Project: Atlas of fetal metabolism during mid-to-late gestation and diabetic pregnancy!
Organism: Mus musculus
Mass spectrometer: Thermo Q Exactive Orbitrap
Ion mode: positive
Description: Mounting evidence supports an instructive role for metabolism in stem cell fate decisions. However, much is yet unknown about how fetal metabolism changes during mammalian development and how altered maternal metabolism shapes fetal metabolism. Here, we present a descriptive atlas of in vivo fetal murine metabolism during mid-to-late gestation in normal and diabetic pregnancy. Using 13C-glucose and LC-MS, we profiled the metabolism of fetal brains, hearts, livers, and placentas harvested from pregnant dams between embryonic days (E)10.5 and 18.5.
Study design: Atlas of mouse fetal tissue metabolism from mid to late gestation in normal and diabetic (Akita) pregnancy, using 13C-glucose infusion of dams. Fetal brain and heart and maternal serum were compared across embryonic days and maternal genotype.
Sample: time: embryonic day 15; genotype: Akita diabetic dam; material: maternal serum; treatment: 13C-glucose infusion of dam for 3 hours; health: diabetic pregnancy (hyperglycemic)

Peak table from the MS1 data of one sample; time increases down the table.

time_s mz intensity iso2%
316 827.210 3.1e4 -
316 134.096 2.8e4 -
316 163.053 1.7e4 -
319 261.143 2.3e5 -
319 159.076 2.2e5 -
319 134.135 1.4e5 -
319 134.112 1.2e5 -
319 201.042 9.8e4 -
319 201.044 8.9e4 -
319 232.094 5.6e4 -
319 322.051 5.1e4 -
319 101.060 5.0e4 -
319 194.048 4.9e4 -
319 634.164 4.8e4 -
319 244.074 4.3e4 -
319 219.174 4.0e4 -
319 184.071 3.6e4 -
319 244.117 3.2e4 -
319 148.079 3.0e4 -
319 201.033 3.0e4 -
319 443.052 2.9e4 -
319 287.014 2.9e4 -
319 237.195 2.7e4 -
319 532.190 2.5e4 -
319 217.154 2.4e4 -
319 183.041 2.2e4 -
319 232.117 2.2e4 -
319 187.180 2.2e4 -
319 141.113 2.0e4 -
322 371.156 1.6e5 -
322 279.028 1.5e5 -
322 204.133 1.4e5 -
322 157.060 1.2e5 -
322 613.171 1.1e5 -
322 295.128 8.3e4 -
322 174.076 6.6e4 -
322 276.195 6.5e4 -
322 412.138 4.7e4 -
322 205.017 4.5e4 -
322 483.044 4.1e4 -
322 307.112 3.8e4 -
322 359.120 3.7e4 -
322 461.188 3.6e4 -
322 306.165 3.2e4 -
322 642.151 3.2e4 -
322 315.079 2.8e4 -
322 231.097 2.8e4 -
322 199.096 2.2e4 -
322 342.130 2.0e4 -
325 645.103 2.2e5 -
325 239.007 2.2e5 -
325 188.127 2.1e5 -
325 201.048 1.7e5 -
325 431.063 1.5e5 -
325 201.128 1.3e5 -
325 118.051 1.1e5 -
325 409.081 9.6e4 -
325 119.070 9.5e4 -
325 201.023 8.9e4 -
325 134.102 8.2e4 -
325 152.047 8.1e4 -
325 653.089 6.7e4 -
325 509.040 5.8e4 -
325 527.051 5.4e4 -
325 166.107 5.3e4 -
325 263.123 5.0e4 -
325 430.067 5.0e4 -
325 205.067 4.3e4 -
325 165.031 4.2e4 -
325 181.085 4.0e4 -
325 90.690 4.0e4 -
325 450.094 3.8e4 -
325 455.178 3.7e4 -
325 212.116 3.6e4 -
325 264.154 3.2e4 -
325 587.017 2.8e4 -
325 639.094 2.4e4 -
325 186.076 2.2e4 -
325 152.128 2.2e4 -
328 175.071 3.2e5 -
328 348.140 2.7e5 -
328 396.107 2.5e5 -
328 444.136 2.4e5 -
328 623.122 1.8e5 -
328 282.118 1.6e5 -
328 518.174 1.3e5 -
328 631.108 1.2e5 -
328 212.129 1.2e5 -
328 529.217 1.0e5 -
328 204.086 1.0e5 -
328 118.068 9.7e4 -
328 439.051 9.5e4 -
328 200.977 9.3e4 -
328 292.149 9.3e4 -
328 201.082 8.6e4 -
328 501.054 7.6e4 -
328 814.223 6.1e4 -
328 525.164 4.3e4 -
328 276.154 3.9e4 -
328 185.164 3.4e4 -
